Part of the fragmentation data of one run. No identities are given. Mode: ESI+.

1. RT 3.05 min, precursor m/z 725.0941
87.041	16
88.044	22
104.069	36
106.081	12
111.048	20
125.992	13
152.056	40
338.215	12
347.074	14
353.090	15
354.855	12
365.088	12
622.022	100
623.031	50

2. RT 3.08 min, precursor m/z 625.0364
289.942	2
331.954	3
393.968	4
413.976	4
415.973	3
455.986	4
475.993	3
477.988	7
478.988	3
540.005	17
541.008	6
558.017	6
622.028	100
623.031	36

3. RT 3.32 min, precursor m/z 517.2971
101.110	14
129.102	100
136.083	12
147.072	18
193.079	11
198.123	11
216.133	18
240.131	15
258.145	30
260.164	27
343.230	21
353.221	29
372.236	21
517.296	16

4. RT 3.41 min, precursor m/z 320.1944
84.082	13
93.046	16
110.071	100
111.078	10
127.051	9
129.102	15
130.105	14
136.063	10
164.119	16
181.063	16
195.122	11
237.135	13
253.169	11
279.159	12

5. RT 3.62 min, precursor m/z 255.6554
84.078	11
85.042	8
95.063	10
96.066	8
110.071	100
111.073	11
112.088	8
129.102	34
156.078	24
163.036	10
166.059	12
175.099	9
177.104	8
193.141	9

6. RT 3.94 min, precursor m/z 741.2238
271.061	100
272.064	12
433.113	8
434.116	2
579.171	12
580.175	3
741.222	3

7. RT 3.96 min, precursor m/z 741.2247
271.062	100
272.064	17
433.113	9
579.170	12
580.174	4
741.223	4

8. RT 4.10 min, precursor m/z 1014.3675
142.085	33
160.097	51
175.040	14
176.040	8
207.066	100
208.068	22
271.063	7
272.065	8
322.150	18
323.153	8
351.108	8
369.116	21
661.176	8
1014.360	15

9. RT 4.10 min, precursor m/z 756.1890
121.029	100
162.022	21
177.033	12
179.048	70
233.058	27
271.057	39
283.061	11
289.070	31
301.067	21
306.072	11
308.090	89
310.089	12
319.153	10
622.031	16

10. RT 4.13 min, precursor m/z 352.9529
89.039	2
107.049	2
110.072	2
117.034	6
120.080	3
129.102	4
135.044	17
145.029	22
146.032	2
163.039	100
164.041	11

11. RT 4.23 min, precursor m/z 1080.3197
145.033	3
163.039	100
164.043	11
271.058	3
355.102	27
356.104	4
372.211	3
374.072	7
377.084	10
380.711	2
551.120	6
551.622	3
747.139	6
748.151	3

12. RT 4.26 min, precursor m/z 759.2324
121.027	71
122.034	13
129.102	16
147.080	6
163.038	21
271.062	22
289.071	100
290.074	14
301.070	14
401.756	13
402.255	13
403.162	9
433.106	7
580.848	9

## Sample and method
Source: Solanum tuberosum
MS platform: maXis Impact
This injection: treatment: Steamed; flesh color: Red; method: C18 reversed-phase, positive polarity, maXis Impact; material: potato tuber; strain: Mountain Rose
Project: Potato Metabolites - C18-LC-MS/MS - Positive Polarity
